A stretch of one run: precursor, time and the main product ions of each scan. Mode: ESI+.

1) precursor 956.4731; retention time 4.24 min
mass	relative abundance
655.3301	1.00
326.1717	0.81
302.1544	0.48
627.3189	0.46
956.4853	0.39
227.1008	0.30
656.3362	0.26
638.3143	0.22
341.1886	0.21
628.3235	0.19
657.3245	0.18
441.1967	0.17
628.3063	0.16
339.0330	0.16
593.1132	0.16
179.1168	0.13
215.1333	0.13
327.2273	0.13
611.3377	0.13
401.2234	0.13
218.1117	0.12
407.1740	0.12
509.2626	0.12
356.1840	0.12
187.1056	0.12
320.2350	0.12
398.1711	0.12
480.1337	0.12
556.2777	0.12
811.4598	0.12
472.1655	0.12
525.2347	0.12
506.7133	0.11
928.8750	0.11
185.0420	0.11
314.1301	0.11

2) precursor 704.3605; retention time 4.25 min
mass	relative abundance
387.1837	1.00
274.1037	0.88
318.1811	0.56
301.1540	0.50
159.0911	0.45
145.0616	0.40
574.2752	0.33
155.0827	0.28
272.1767	0.26
183.1459	0.25
272.1298	0.23
535.2557	0.23
211.1387	0.22
203.0689	0.20
268.1619	0.20
116.0862	0.19
214.0936	0.19
154.1631	0.18
525.6722	0.18
157.0371	0.17
231.0996	0.17
427.1852	0.17
102.0494	0.17
331.1387	0.17
475.0207	0.17
110.0892	0.16
488.2652	0.16
273.8969	0.16
342.1707	0.16
319.2026	0.16
326.1710	0.15
431.2746	0.15
286.1172	0.15
325.1988	0.15
352.1475	0.15
361.2213	0.15

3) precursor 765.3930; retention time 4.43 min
mass	relative abundance
302.1494	1.00
555.2900	0.14
226.1564	0.13
303.1522	0.11
464.2473	0.09
436.2606	0.09
556.2976	0.07
606.0897	0.06
305.1490	0.05
449.2294	0.05
639.7241	0.05
82.9489	0.05
168.0938	0.04
215.1332	0.04
393.2202	0.04
89.0558	0.04
308.1566	0.04
132.0996	0.04
401.2231	0.04
427.2754	0.04
280.1765	0.04
301.9351	0.04
155.0803	0.04
217.1527	0.04
390.8430	0.04
526.2281	0.04
125.0716	0.04
254.1454	0.04
302.2011	0.04
131.0711	0.04
188.0735	0.04
151.0908	0.04
201.1268	0.04
330.1680	0.04
528.1359	0.04
211.1399	0.04

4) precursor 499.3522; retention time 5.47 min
mass	relative abundance
184.0738	1.00
80.9729	0.18
150.0858	0.16
173.0892	0.16
439.0165	0.16
214.0413	0.15
213.1552	0.15
338.9854	0.15
255.0083	0.15
277.2133	0.14
145.0486	0.14
89.0577	0.13
410.2283	0.13
314.8932	0.13
375.1160	0.13
101.0170	0.12
455.0374	0.12
249.0659	0.11
340.8693	0.11
352.1624	0.11
482.2399	0.11
213.1175	0.11
291.1730	0.11
366.9260	0.11
383.1396	0.11
390.1793	0.10
399.1317	0.10
338.2648	0.09
168.9868	0.09
441.2978	0.09
366.0240	0.09
206.1382	0.09
307.0307	0.08
377.2018	0.08
124.9983	0.08
410.1800	0.08

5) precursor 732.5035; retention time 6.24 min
mass	relative abundance
318.3000	1.00
184.0718	0.55
117.0933	0.32
319.3043	0.29
138.0508	0.17
519.2700	0.17
438.2021	0.16
252.2856	0.14
480.7437	0.14
436.6788	0.13
535.9308	0.13
175.1354	0.13
425.7196	0.12
308.0172	0.12
532.3748	0.12
684.3750	0.12
192.9919	0.12
568.0073	0.11
318.3453	0.11
302.1874	0.11
437.2017	0.11
300.2942	0.11
392.2986	0.10
618.7867	0.10
645.3022	0.10
185.0663	0.10
385.1226	0.10
445.2569	0.10
337.2710	0.10
531.2563	0.10
552.2985	0.10
164.9770	0.10
212.0566	0.10
198.1318	0.10
654.4134	0.10
282.2753	0.09

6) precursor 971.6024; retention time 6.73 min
mass	relative abundance
518.3198	1.00
519.3226	0.24
104.1043	0.17
459.2454	0.17
497.3361	0.13
496.3391	0.13
520.3215	0.06
576.2786	0.06
347.2098	0.05
220.0322	0.05
105.1133	0.05
490.1761	0.05
534.3094	0.05
555.3093	0.05
297.8686	0.04
511.4388	0.04
450.1765	0.04
516.7076	0.04
122.0550	0.04
437.2424	0.04
636.2375	0.04
850.2975	0.04
394.3630	0.04
184.0692	0.04
617.2725	0.04
269.1595	0.04
477.2920	0.04
521.3235	0.04
763.4951	0.04
867.1143	0.04
460.2457	0.04
523.1848	0.04
782.1343	0.04
478.3198	0.03
479.3275	0.03
498.2542	0.03

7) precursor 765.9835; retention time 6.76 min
mass	relative abundance
518.3182	1.00
104.1016	0.35
519.3219	0.34
184.0715	0.19
459.2444	0.17
763.5687	0.09
86.0920	0.08
369.6787	0.08
510.1132	0.07
576.2800	0.07
518.1678	0.07
340.2845	0.07
156.1533	0.07
496.3406	0.07
534.2733	0.07
515.3067	0.06
121.0642	0.06
623.5156	0.06
570.2006	0.06
498.3471	0.06
518.4166	0.06
350.1606	0.05
746.5569	0.05
763.4704	0.05
510.3538	0.05
518.2655	0.05
712.3863	0.05
126.0490	0.05
185.0791	0.05
339.3098	0.05
515.8310	0.05
686.2248	0.05
763.9836	0.05
349.3130	0.05
439.7272	0.05
719.0071	0.05

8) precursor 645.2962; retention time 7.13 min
mass	relative abundance
465.2357	1.00
645.2909	0.40
466.2425	0.38
286.9880	0.29
287.9940	0.19
341.3083	0.19
304.9981	0.18
352.7475	0.16
121.0820	0.15
123.1138	0.15
465.2982	0.15
142.0450	0.14
202.1077	0.13
388.9935	0.13
140.0665	0.13
319.1432	0.13
233.1192	0.12
371.2597	0.12
122.0551	0.12
600.9172	0.12
372.2293	0.12
245.1531	0.11
284.1765	0.11
491.1939	0.11
379.2150	0.11
517.2100	0.11
278.1733	0.11
568.9634	0.11
220.0384	0.11
560.3712	0.10
549.3163	0.10
421.2313	0.09
184.0775	0.09
324.1915	0.09
352.3146	0.09
359.2247	0.09

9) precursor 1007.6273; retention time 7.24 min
mass	relative abundance
341.3054	1.00
482.3243	0.49
526.3004	0.23
342.3084	0.19
483.3300	0.16
504.3037	0.08
484.3355	0.06
434.9191	0.05
729.2856	0.05
505.3045	0.05
464.3040	0.04
360.8208	0.04
400.2680	0.04
491.3489	0.04
216.0625	0.04
466.2430	0.04
508.3007	0.04
335.0986	0.04
521.2739	0.04
492.9718	0.04
908.7437	0.04
103.1238	0.04
634.1603	0.04
198.0450	0.04
86.0979	0.04
526.4561	0.04
527.3127	0.04
524.3931	0.04
421.2717	0.04
359.7304	0.03
548.3083	0.03
560.5322	0.03
843.8261	0.03
471.2716	0.03
754.4996	0.03
178.0249	0.03

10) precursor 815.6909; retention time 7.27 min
mass	relative abundance
184.0718	1.00
185.0786	0.12
546.3531	0.11
204.0862	0.09
470.1667	0.09
162.0585	0.08
104.1050	0.08
166.0585	0.08
343.8293	0.08
117.0948	0.08
355.2084	0.08
446.2758	0.07
482.3698	0.07
265.1602	0.07
454.3496	0.07
121.1016	0.07
527.3040	0.07
586.2478	0.07
606.2943	0.07
109.0984	0.07
146.9722	0.07
487.2912	0.07
486.3553	0.06
553.3397	0.06
620.5916	0.06
803.5837	0.06
185.1363	0.06
207.9942	0.06
611.0906	0.06
600.8587	0.06
186.0842	0.06
395.2285	0.06
661.2797	0.06
675.6805	0.06
701.4105	0.06
133.0859	0.06

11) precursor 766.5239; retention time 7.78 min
mass	relative abundance
184.0726	1.00
589.4832	0.46
607.4977	0.33
507.4044	0.33
185.0766	0.23
277.2155	0.22
508.4116	0.20
630.4103	0.16
239.2365	0.13
313.2734	0.13
164.0043	0.12
625.5232	0.12
351.2503	0.11
591.4884	0.11
104.1092	0.10
302.0973	0.10
608.4999	0.10
764.6000	0.10
99.0762	0.10
186.0796	0.09
489.3986	0.09
101.0689	0.09
243.2026	0.08
431.2247	0.08
707.5175	0.08
762.5783	0.08
467.3732	0.08
302.2458	0.08
608.5508	0.08
609.4910	0.08
392.1840	0.08
469.3745	0.08
149.1304	0.07
395.9881	0.07
627.5333	0.07
251.2224	0.07

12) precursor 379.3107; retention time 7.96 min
mass	relative abundance
379.3114	1.00
182.0827	0.27
195.0892	0.10
145.0509	0.04
108.0607	0.04
146.0558	0.04
91.0479	0.04
70.9782	0.04
148.1171	0.04
251.1500	0.04
279.1858	0.03
265.1637	0.03
119.0824	0.03
243.2398	0.03
264.2715	0.03
184.0762	0.03
182.8580	0.03
207.9629	0.03
183.0851	0.03
209.1170	0.03
336.1983	0.03
124.9960	0.03
151.0247	0.03
196.1002	0.03
310.9124	0.03
177.1057	0.03
245.1471	0.03
337.2708	0.03
252.1244	0.03
262.2488	0.03
290.7692	0.03
150.9637	0.02
338.2060	0.02
154.0717	0.02
169.0771	0.02
219.1432	0.02

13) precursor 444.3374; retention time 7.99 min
mass	relative abundance
444.3365	1.00
86.0961	0.23
324.0669	0.20
174.0424	0.17
261.1299	0.17
149.0938	0.17
93.0678	0.16
180.1772	0.16
400.3636	0.15
164.0209	0.15
180.9599	0.15
249.1568	0.15
367.1772	0.15
229.0642	0.14
361.1721	0.14
159.0082	0.14
307.2222	0.14
88.0345	0.14
168.0397	0.14
210.1244	0.13
425.3300	0.13
95.0866	0.13
159.1140	0.13
176.9894	0.13
188.9837	0.13
209.1171	0.13
271.1862	0.13
283.0555	0.13
169.0385	0.13
144.0782	0.12
91.0498	0.12
367.3638	0.12
424.3098	0.12
428.2745	0.11
437.4059	0.11
288.1315	0.10

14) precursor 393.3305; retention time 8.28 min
mass	relative abundance
393.3255	1.00
184.0692	0.23
104.0605	0.13
124.9982	0.11
296.3001	0.11
259.7471	0.10
329.1897	0.10
264.2258	0.10
102.0927	0.10
135.0841	0.09
195.0937	0.09
96.0758	0.09
223.1488	0.09
98.9793	0.09
183.0866	0.09
235.1361	0.09
145.0509	0.08
157.0718	0.08
160.0757	0.08
295.1917	0.08
374.3422	0.08
377.3211	0.08
376.3294	0.08
264.2665	0.07
179.1353	0.07
140.0620	0.07
236.1950	0.07
391.2281	0.07
182.0739	0.06
308.1042	0.06
249.1692	0.06
319.1578	0.05
337.1722	0.05
297.1288	0.04
237.8906	0.04

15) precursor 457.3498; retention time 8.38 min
mass	relative abundance
457.3503	1.00
439.3377	0.17
392.3347	0.16
189.0295	0.12
378.3172	0.11
382.3460	0.10
438.3341	0.07
392.2902	0.07
144.0751	0.07
171.9271	0.07
140.0760	0.07
186.1413	0.07
261.1437	0.07
189.0655	0.07
125.0287	0.07
168.9349	0.06
313.2616	0.06
354.2428	0.06
383.3465	0.06
381.3280	0.06
130.0632	0.06
169.0900	0.06
171.0238	0.06
155.0676	0.06
168.0756	0.06
182.0926	0.06
246.0380	0.06
125.0004	0.06
313.1631	0.06
123.1159	0.06
125.9824	0.06
184.0804	0.05
226.0922	0.05
144.1019	0.05
214.0788	0.05
285.1795	0.05

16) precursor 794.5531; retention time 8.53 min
mass	relative abundance
184.0734	1.00
495.4048	0.85
617.5147	0.39
496.4050	0.37
605.5515	0.34
535.4399	0.31
185.0745	0.16
636.5282	0.15
635.5249	0.15
495.4911	0.15
679.4286	0.14
341.3051	0.14
198.1502	0.13
618.5142	0.13
536.4432	0.13
676.4591	0.13
680.4186	0.13
146.9799	0.13
655.5519	0.12
320.2758	0.12
352.2833	0.12
599.4990	0.12
214.0762	0.12
121.9873	0.11
776.5300	0.11
655.9247	0.11
278.2244	0.11
366.2713	0.11
400.3129	0.11
606.5529	0.11
758.5281	0.11
142.1306	0.10
736.5479	0.10
372.9784	0.10
140.0695	0.10
339.2830	0.10

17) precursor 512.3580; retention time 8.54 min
mass	relative abundance
238.1431	1.00
200.1269	0.62
294.2052	0.42
284.1513	0.26
183.1029	0.26
144.0639	0.22
182.0818	0.21
267.1368	0.21
127.0346	0.19
266.1355	0.19
438.3004	0.19
84.0389	0.19
355.2280	0.17
451.3421	0.16
405.2790	0.16
194.1369	0.14
254.2502	0.13
195.1186	0.12
219.0669	0.12
383.2097	0.12
298.1601	0.12
168.0656	0.11
354.2695	0.11
152.0037	0.11
210.1043	0.11
239.1485	0.11
509.1730	0.11
256.1918	0.11
99.0411	0.11
165.0945	0.11
493.3694	0.11
224.1283	0.11
327.1554	0.11
139.0687	0.10
201.1484	0.10
510.4106	0.10

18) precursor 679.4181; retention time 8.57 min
mass	relative abundance
679.4183	1.00
184.0715	0.20
325.2117	0.04
324.1866	0.04
551.3283	0.03
607.3893	0.03
528.3033	0.03
267.1246	0.03
537.4877	0.03
416.1826	0.03
529.3109	0.02
415.1791	0.02
435.2011	0.02
546.3196	0.02
495.3221	0.02
241.2444	0.02
510.2723	0.02
242.1654	0.02
98.0559	0.02
236.1524	0.02
379.2987	0.02
165.1021	0.02
431.2168	0.02
323.1550	0.02
663.5372	0.02
193.1078	0.02
229.2568	0.02
269.1734	0.02
325.2740	0.02
663.4570	0.02
339.3038	0.02
620.3600	0.02
159.8772	0.02
163.0751	0.02
323.1857	0.02
104.1052	0.02

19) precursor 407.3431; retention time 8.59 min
mass	relative abundance
407.3404	1.00
182.0814	0.12
264.2709	0.06
195.0887	0.06
184.0707	0.04
124.9970	0.04
184.0965	0.03
98.9852	0.03
227.1634	0.03
196.1039	0.03
87.0374	0.02
107.0834	0.02
405.3324	0.02
84.0770	0.02
265.2671	0.02
224.1683	0.02
341.1770	0.02
169.0718	0.02
175.8749	0.02
246.9430	0.02
348.3188	0.02
399.2223	0.02
222.0601	0.02
258.2432	0.02
279.1922	0.02
405.0542	0.02
166.8382	0.02
320.8360	0.02
385.2897	0.02
133.0974	0.02
404.3824	0.02
292.2896	0.02
175.0007	0.02
331.2159	0.01
350.9579	0.01
384.3499	0.01

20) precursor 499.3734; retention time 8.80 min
mass	relative abundance
236.1262	1.00
208.1326	0.47
254.1350	0.43
190.1226	0.36
206.1208	0.32
181.1197	0.29
234.1135	0.27
162.1299	0.27
218.1153	0.21
107.0464	0.20
163.1125	0.19
107.0855	0.18
178.1230	0.18
102.0907	0.17
252.1213	0.17
181.1443	0.17
183.1322	0.16
147.1147	0.16
156.9572	0.15
180.0988	0.15
190.0864	0.15
191.1358	0.15
317.1614	0.15
184.0696	0.15
276.1184	0.15
219.1137	0.15
270.2831	0.15
175.1060	0.14
108.0173	0.14
236.1705	0.14
336.3294	0.14
458.4013	0.14
209.1140	0.13
303.1604	0.13
172.1148	0.13
95.0439	0.13

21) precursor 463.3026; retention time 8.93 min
mass	relative abundance
463.3033	1.00
199.0531	0.35
351.1765	0.17
93.0686	0.11
181.0426	0.10
421.4030	0.09
179.0820	0.09
185.0715	0.09
294.3153	0.09
117.0712	0.09
201.0833	0.08
184.9471	0.08
149.0232	0.08
171.0784	0.08
265.1474	0.08
167.1388	0.08
423.2495	0.07
151.0809	0.07
275.1218	0.07
284.0895	0.07
461.3239	0.07
139.1107	0.07
352.1752	0.07
363.7111	0.07
190.0891	0.07
216.1080	0.07
183.0569	0.07
165.0624	0.07
184.9147	0.06
383.2558	0.06
461.4024	0.06
103.0571	0.06
283.1823	0.06
333.1664	0.06
417.4175	0.06
421.3173	0.06

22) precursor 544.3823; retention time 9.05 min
mass	relative abundance
225.0745	1.00
179.0714	0.56
207.0645	0.41
161.0573	0.30
226.0814	0.30
156.0621	0.30
243.0862	0.28
264.1285	0.27
189.0526	0.23
322.1446	0.20
151.0347	0.18
197.0871	0.18
333.1657	0.18
165.0511	0.18
151.0775	0.17
208.0669	0.17
340.1797	0.17
133.1069	0.16
152.0944	0.16
213.0304	0.16
134.9965	0.16
239.2387	0.16
162.0665	0.16
209.0683	0.16
237.1280	0.16
95.0944	0.15
167.1159	0.15
432.2436	0.15
497.3601	0.15
267.2755	0.15
443.2626	0.14
505.3138	0.14
165.1252	0.14
480.3298	0.14
89.9040	0.14
210.0755	0.14

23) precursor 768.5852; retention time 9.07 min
mass	relative abundance
184.0720	1.00
146.9811	0.28
709.5176	0.15
625.5067	0.13
768.5878	0.12
711.5189	0.11
164.0039	0.10
710.5090	0.09
627.5358	0.09
116.1076	0.09
585.5316	0.09
623.5071	0.09
185.0742	0.09
766.5530	0.08
565.5515	0.08
628.5389	0.08
599.5156	0.07
561.5224	0.07
327.2271	0.07
629.5441	0.07
363.1922	0.06
371.1913	0.06
487.2113	0.06
249.2289	0.06
369.1834	0.06
712.5055	0.06
708.5027	0.06
766.5036	0.06
104.8611	0.06
344.1858	0.06
723.5135	0.06
306.2891	0.06
464.2124	0.06
308.2962	0.06
400.8210	0.06
550.2867	0.06

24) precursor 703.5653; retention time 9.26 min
mass	relative abundance
184.0710	1.00
339.2860	0.21
703.5742	0.15
364.2598	0.14
563.5417	0.14
562.5236	0.12
340.2911	0.12
97.0976	0.12
184.1025	0.11
185.0814	0.11
107.9637	0.10
561.4874	0.10
292.9666	0.10
565.5526	0.10
121.0975	0.10
282.2767	0.10
318.9094	0.09
233.0194	0.09
314.2795	0.09
462.3025	0.09
219.1786	0.09
140.0691	0.09
497.3643	0.09
362.3063	0.08
562.4950	0.08
368.2559	0.08
563.5095	0.08
566.5658	0.08
572.5214	0.08
243.1779	0.08
294.2473	0.08
559.5396	0.08
575.8748	0.08
603.3327	0.08
640.4240	0.08
279.2586	0.08

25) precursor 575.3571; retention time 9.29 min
mass	relative abundance
575.3545	1.00
463.2280	0.39
515.3301	0.39
252.1029	0.22
403.2130	0.22
251.0913	0.17
572.3961	0.16
464.2312	0.15
269.1010	0.14
516.3397	0.13
177.0919	0.13
451.3732	0.12
204.1398	0.12
215.0724	0.12
281.0995	0.12
460.2639	0.12
84.0791	0.12
227.0922	0.12
143.1612	0.11
437.3924	0.11
187.0695	0.11
503.3011	0.11
513.3250	0.11
139.0736	0.11
348.1493	0.11
531.3392	0.10
208.2186	0.10
351.1045	0.10
434.3563	0.10
176.1260	0.10
275.2115	0.10
404.2125	0.10
191.0339	0.09
412.3938	0.09
465.2589	0.09
391.2643	0.09

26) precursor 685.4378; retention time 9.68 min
mass	relative abundance
685.4359	1.00
545.4493	0.17
124.0898	0.14
610.3892	0.13
477.3080	0.13
670.4163	0.12
211.1572	0.12
683.4432	0.12
269.2940	0.12
351.2724	0.11
259.1279	0.11
145.0869	0.11
107.0855	0.11
378.2369	0.11
259.1559	0.11
339.2907	0.11
183.1081	0.10
495.2917	0.10
267.0999	0.10
280.1466	0.10
311.1074	0.10
609.5300	0.10
201.1060	0.10
271.9362	0.10
269.1753	0.10
666.4720	0.10
125.0964	0.10
318.2069	0.09
340.2922	0.09
81.0695	0.09
320.2385	0.09
367.1733	0.09
101.0629	0.09
229.1405	0.09
273.1866	0.09
305.1351	0.09

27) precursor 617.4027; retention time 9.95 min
mass	relative abundance
617.4073	1.00
615.5795	0.29
505.2813	0.27
506.2727	0.20
101.0662	0.16
369.3439	0.13
394.1649	0.12
133.0839	0.12
306.0839	0.11
264.2779	0.11
298.0926	0.11
615.4762	0.11
506.3546	0.11
144.0567	0.11
184.0725	0.10
235.1576	0.10
435.1888	0.10
189.1614	0.10
285.2436	0.10
557.3575	0.09
287.2717	0.09
335.2236	0.09
393.2480	0.09
411.3885	0.09
561.3683	0.09
163.1498	0.09
97.0996	0.09
504.5052	0.09
579.2190	0.08
211.2093	0.08
245.0820	0.08
281.1057	0.08
138.0461	0.08
235.0844	0.08
252.2666	0.08
425.3300	0.08

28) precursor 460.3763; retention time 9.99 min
mass	relative abundance
460.3773	1.00
418.3288	0.80
419.3268	0.27
185.0743	0.14
83.0793	0.13
218.1556	0.12
231.1357	0.12
291.1219	0.12
401.3225	0.12
109.0965	0.12
84.0425	0.11
139.0569	0.10
159.1139	0.10
360.1942	0.10
237.1430	0.10
371.2257	0.10
420.3429	0.10
189.1312	0.10
445.5377	0.10
191.1844	0.09
421.3380	0.09
343.1740	0.09
400.1725	0.09
127.0737	0.09
458.3592	0.09
136.0748	0.09
400.3117	0.09
109.8619	0.08
305.6943	0.08
359.2893	0.08
332.2299	0.08
201.2272	0.07
286.2549	0.07
421.9420	0.07
289.1107	0.07
413.3784	0.06

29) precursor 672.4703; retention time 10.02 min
mass	relative abundance
279.0853	1.00
297.0990	0.80
237.0748	0.41
239.0889	0.38
341.2178	0.29
200.1592	0.29
409.2271	0.28
207.1010	0.28
246.1473	0.28
261.0752	0.25
291.1439	0.25
353.1632	0.25
235.0915	0.25
390.2576	0.21
363.2170	0.20
610.4600	0.20
307.1543	0.20
335.1504	0.19
99.0426	0.19
195.1463	0.19
240.0879	0.19
369.1986	0.19
313.1598	0.19
205.1347	0.19
336.1453	0.19
215.0658	0.18
98.1012	0.18
235.2063	0.17
257.0948	0.17
354.2580	0.17
75.0599	0.16
396.2692	0.16
227.9343	0.16
309.1624	0.16
317.2219	0.16
462.3469	0.16

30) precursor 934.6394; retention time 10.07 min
mass	relative abundance
693.3649	1.00
749.4276	0.79
637.2999	0.66
527.3014	0.63
471.2374	0.53
581.2380	0.45
528.3026	0.43
638.3036	0.34
694.3650	0.33
750.4327	0.31
675.3531	0.29
415.1755	0.28
582.2432	0.25
619.2911	0.24
472.2409	0.22
934.6437	0.22
583.3633	0.20
639.4279	0.19
676.3507	0.18
563.2306	0.15
583.2538	0.14
732.4169	0.14
731.4158	0.14
639.3020	0.12
564.2315	0.12
695.3684	0.11
529.3096	0.11
219.1736	0.11
640.4330	0.10
416.1750	0.10
620.2935	0.10
641.4263	0.09
375.1586	0.09
751.4293	0.08
416.2114	0.07
787.4690	0.07

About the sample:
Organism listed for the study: Homo sapiens
Mass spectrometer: maXis
Preparation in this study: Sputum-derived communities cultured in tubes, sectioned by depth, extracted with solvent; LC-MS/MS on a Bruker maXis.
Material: sputum culture section
Treatment: tobramycin
Title: 3D WinCF Tubes
